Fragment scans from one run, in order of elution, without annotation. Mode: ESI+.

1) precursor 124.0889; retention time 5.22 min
89.9657  5; 99.9476  15; 108.0784  10; 113.9663  14; 114.9642  6;
124.0860  100

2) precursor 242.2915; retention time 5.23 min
160.9988  100; 161.1362  41; 211.0967  61; 222.8993  55

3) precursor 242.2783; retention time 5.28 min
85.1020  100; 142.9471  65; 147.1178  44; 159.0112  65; 179.1839  37;
215.0194  56

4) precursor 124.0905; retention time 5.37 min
83.0596  61; 95.0477  100

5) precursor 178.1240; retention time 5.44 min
119.0485  17; 136.9286  4; 144.9825  5; 178.1225  100

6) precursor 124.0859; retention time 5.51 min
80.0571  3; 101.0219  4; 107.0570  4; 113.9632  3; 124.0863  100

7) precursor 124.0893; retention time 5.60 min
105.0317  4; 107.0584  16; 113.9656  5; 115.9625  5; 124.0870  100

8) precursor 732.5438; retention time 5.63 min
115.0752  35; 123.0787  35; 132.9910  55; 164.9309  29; 175.1382  56;
206.2155  28; 313.2805  27; 355.3031  27; 417.2303  33; 455.0135  19;
603.0456  19; 621.9823  24; 640.0093  22; 651.0244  20; 671.1191  32;
686.9161  19; 688.9338  25; 732.5391  100

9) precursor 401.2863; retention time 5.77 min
104.1046  6; 125.0128  7; 127.0349  8; 153.0224  7; 154.9620  10;
169.1017  11; 211.0643  8; 227.0806  9; 247.9309  7; 258.1342  9;
260.0692  5; 291.9971  5; 303.9407  5; 311.1996  12; 314.8471  10;
319.2437  7; 338.9355  8; 343.1425  8; 347.0003  12; 357.0000  7;
367.0015  7; 370.9103  8; 371.4143  11; 377.0542  7; 381.2498  6;
381.3135  10; 399.2393  24; 399.2718  16; 401.2842  100

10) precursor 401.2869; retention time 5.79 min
97.9931  11; 115.9577  6; 135.0767  8; 141.9687  5; 149.9429  5;
151.1453  5; 164.0989  5; 164.9395  6; 239.1178  5; 241.1498  5;
268.1756  6; 269.1474  5; 283.1720  4; 286.9544  5; 297.1751  6;
307.9873  9; 310.9375  5; 312.9920  5; 321.2140  5; 361.9966  4;
363.1262  7; 367.0005  14; 368.0022  4; 376.8911  4; 382.3237  5;
395.1848  5; 399.2278  6; 399.2793  10; 401.2866  100

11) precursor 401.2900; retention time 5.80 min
125.0192  23; 133.9667  6; 134.9815  14; 142.9390  6; 143.0136  5;
156.9802  9; 161.1317  11; 186.1085  9; 186.9632  7; 199.0747  7;
204.1055  8; 229.9219  6; 258.0896  8; 264.0659  9; 266.1426  6;
268.1630  8; 291.2342  9; 318.0849  7; 369.2834  7; 377.9990  11;
378.9436  5; 382.2404  6; 399.2313  5; 399.2593  11; 401.2879  100

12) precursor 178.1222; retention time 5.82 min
91.0569  12; 119.0490  24; 153.9344  6; 158.9714  5; 159.0325  5;
178.1205  100

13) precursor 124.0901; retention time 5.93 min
115.9629  100

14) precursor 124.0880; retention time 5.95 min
123.0440  3; 123.0920  9; 124.0364  11; 124.0865  100

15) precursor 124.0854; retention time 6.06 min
79.0454  4; 99.9549  3; 114.9637  2; 124.0869  100

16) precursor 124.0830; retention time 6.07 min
83.0580  100; 84.0613  64; 99.9452  100; 113.9641  68

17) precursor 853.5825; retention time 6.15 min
115.0718  4; 176.9146  4; 192.9430  3; 294.1474  2; 331.2038  2;
400.2267  4; 423.2824  3; 494.0248  2; 559.2184  3; 602.9247  2;
603.8453  3; 638.9706  3; 641.4720  2; 650.6464  3; 661.2673  2;
663.0730  2; 667.1838  3; 675.0715  3; 702.3724  3; 770.0339  4;
787.2509  5; 809.1268  2; 831.9927  2; 832.5934  4; 833.6076  6;
839.7424  3; 849.6172  8; 851.0369  4; 851.6425  3; 853.5912  100

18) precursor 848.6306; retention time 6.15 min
99.0801  11; 175.1312  26; 330.0688  17; 407.3029  11; 445.8173  12;
618.1987  11; 675.9761  14; 707.2694  16; 720.2676  14; 733.8063  12;
763.0092  21; 769.0291  16; 781.1357  20; 788.4349  12; 823.9503  12;
833.1855  12; 848.6362  100

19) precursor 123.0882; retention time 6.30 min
99.9501  100

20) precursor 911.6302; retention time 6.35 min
157.1265  6; 164.9312  5; 226.0660  6; 239.1197  3; 244.0965  6;
248.9957  4; 283.2619  5; 284.2675  4; 296.1237  5; 324.9069  5;
343.9324  5; 415.0253  5; 451.7721  7; 465.2786  5; 475.8186  5;
494.2112  4; 496.1293  4; 528.9579  9; 536.8712  4; 630.9630  9;
670.2578  4; 683.4113  4; 697.3173  4; 711.5495  7; 718.5052  5;
730.0007  5; 751.0396  4; 756.6269  6; 765.7220  4; 821.8049  4;
851.3986  4; 877.9313  4; 907.5214  4; 907.6890  4; 908.6700  7;
911.6370  100

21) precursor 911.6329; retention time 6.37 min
120.0774  9; 167.0157  7; 170.0169  5; 229.0688  6; 243.0865  6;
270.9504  6; 280.8424  6; 283.2698  13; 310.2374  6; 315.2011  5;
412.7169  5; 524.4005  5; 534.9015  5; 573.3182  7; 576.4941  6;
621.5897  9; 682.9855  5; 770.9580  6; 858.0311  7; 866.7493  5;
872.3790  6; 895.7234  7; 907.6125  6; 907.7020  14; 908.7206  6;
911.6257  100

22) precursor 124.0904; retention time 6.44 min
84.0460  100; 99.9516  79

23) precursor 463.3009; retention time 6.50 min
103.0730  4; 114.9541  6; 117.0932  5; 170.0868  5; 260.9908  6;
266.1717  10; 365.7688  8; 405.2634  6; 415.9974  8; 461.3605  6;
463.3004  100

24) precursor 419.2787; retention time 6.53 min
125.9372  7; 187.0084  8; 227.1981  5; 360.9773  10; 393.8677  6;
400.9835  7; 402.3621  5; 417.2428  10; 419.2744  100

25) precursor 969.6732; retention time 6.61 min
147.0794  5; 163.0653  6; 184.0725  6; 211.0231  9; 225.9924  4;
248.9129  6; 254.8256  6; 293.1409  5; 345.1002  8; 349.2586  5;
382.0339  5; 485.9493  8; 492.3239  6; 575.1917  7; 637.3693  6;
641.4542  7; 669.0435  5; 709.0739  8; 771.0541  6; 801.2032  11;
840.3851  7; 929.0262  5; 941.2932  4; 949.5582  4; 965.6907  5;
966.7158  4; 967.7583  7; 969.6712  100

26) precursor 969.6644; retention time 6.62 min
184.0367  5; 461.2841  6; 601.2491  6; 605.4032  4; 613.2153  4;
626.1922  4; 682.1328  6; 806.9403  4; 807.4704  4; 809.5860  4;
863.0226  4; 875.4747  4; 907.4924  5; 949.4844  7; 965.6913  8;
969.6751  100

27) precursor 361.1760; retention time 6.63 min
94.0706  5; 133.0206  6; 161.1335  4; 164.9266  5; 172.0390  4;
206.1087  5; 207.0975  3; 252.2451  3; 265.2533  11; 314.1761  4;
359.1523  3; 359.2701  3; 361.1756  100

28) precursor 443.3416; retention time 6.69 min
173.0761  47; 177.0775  62; 199.0309  71; 199.0762  59; 205.1542  71;
207.0910  50; 236.1035  97; 254.9336  76; 278.2530  62; 331.1524  62;
340.2154  71; 353.8346  100; 399.2457  59; 404.1066  82; 419.0257  74;
441.3505  53

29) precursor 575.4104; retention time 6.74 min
184.0695  8; 242.2941  13; 299.1249  7; 375.1794  5; 376.0770  6;
469.2427  6; 479.3394  9; 481.8865  5; 490.7379  5; 531.4528  8;
573.3462  4; 575.4152  100

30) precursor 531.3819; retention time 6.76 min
98.9813  6; 164.9251  5; 213.1134  5; 273.1784  5; 289.1491  7;
331.1034  5; 371.8501  4; 382.2535  5; 395.3617  5; 469.9048  5;
470.9870  4; 471.2286  9; 531.3884  100

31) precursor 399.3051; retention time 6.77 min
115.9569  5; 117.9566  7; 164.9592  4; 173.0774  4; 178.9579  4;
217.9260  6; 242.9250  5; 288.9232  4; 311.2254  9; 339.3455  6;
368.9961  7; 397.3394  6; 399.3079  100

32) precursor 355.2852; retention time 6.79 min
75.0251  12; 77.0040  12; 81.0715  8; 91.0555  12; 111.1142  10;
117.0733  17; 127.1010  18; 145.1081  12; 168.0400  15; 220.1414  8;
234.1964  14; 237.0145  9; 239.1580  12; 261.0415  9; 295.9180  20;
307.1278  16; 309.8437  8; 311.1313  10; 313.2825  11; 314.2415  21;
331.3032  100; 333.2977  12

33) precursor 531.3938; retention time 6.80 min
138.9750  5; 148.9875  3; 164.9310  6; 220.0179  8; 249.0694  4;
250.2017  4; 271.0266  5; 283.1436  5; 329.1901  4; 389.3023  4;
395.8282  5; 419.2238  4; 489.0461  4; 497.2016  4; 529.0366  6;
531.3859  100

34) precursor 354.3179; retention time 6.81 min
75.0250  74; 83.0109  22; 97.1018  23; 99.0652  43; 103.0600  20;
113.0882  33; 117.0736  23; 127.0939  31; 131.0925  41; 267.2477  30;
295.2730  17; 313.2923  68; 331.2999  100; 332.3033  75; 349.3072  27;
354.3141  70

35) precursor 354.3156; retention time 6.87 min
83.0319  11; 95.0147  11; 95.0597  13; 99.0625  9; 100.0699  8;
104.0061  9; 116.0692  14; 117.0731  28; 121.0607  7; 142.9447  9;
147.0822  10; 178.1682  10; 181.1980  17; 230.1420  10; 295.2784  15;
312.8603  8; 313.2898  37; 315.2363  8; 331.3019  100; 332.3029  14;
352.2147  10; 354.3200  38

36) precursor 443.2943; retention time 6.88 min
103.0754  46; 104.9721  37; 121.0656  67; 129.0777  58; 164.0966  46;
188.0276  44; 241.0800  33; 280.1584  31; 304.9794  33; 317.0096  40;
323.2610  37; 343.0205  37; 363.1898  42; 412.4209  38; 424.3474  42;
440.8768  100; 441.2041  67; 441.2839  33; 441.3320  40

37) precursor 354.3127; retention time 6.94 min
79.0190  29; 95.0168  19; 113.0835  32; 117.0752  32; 129.0782  36;
135.0889  25; 141.0750  23; 148.0860  22; 170.8709  21; 212.0754  16;
213.1681  20; 301.2464  19; 309.1699  17; 313.2911  95; 330.3232  24;
331.3095  100; 332.3098  41; 348.8833  25; 352.1239  31; 352.6525  24;
352.8070  19

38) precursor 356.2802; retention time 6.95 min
75.0255  25; 77.0047  22; 81.0694  27; 113.0756  25; 131.0929  34;
133.0715  24; 274.1351  19; 295.2811  19; 313.2931  30; 314.2936  16;
331.3089  61; 332.3062  84; 333.2607  21; 333.3136  22; 337.9018  22;
351.8888  24; 354.3147  38; 356.2749  100

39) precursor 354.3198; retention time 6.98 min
77.0047  6; 85.0890  5; 95.0158  5; 95.0333  5; 97.0300  7;
99.0628  12; 100.1078  4; 101.0405  9; 118.0728  4; 125.0708  5;
125.1333  5; 131.0943  7; 153.0945  5; 183.2057  5; 210.2238  6;
216.9157  5; 271.2344  5; 281.2914  6; 290.1422  4; 295.2373  5;
313.2877  20; 331.3035  100; 332.3081  17; 342.2396  4; 349.3087  14;
352.2971  4; 352.7887  4; 354.3243  38

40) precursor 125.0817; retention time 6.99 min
124.0374  13; 124.0877  100; 125.0329  4; 125.0807  43

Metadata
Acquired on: maXis
Study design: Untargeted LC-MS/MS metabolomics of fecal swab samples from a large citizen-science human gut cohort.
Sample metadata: run type: blank
Title: AmericanGut3K dataset
Keywords: Fecal
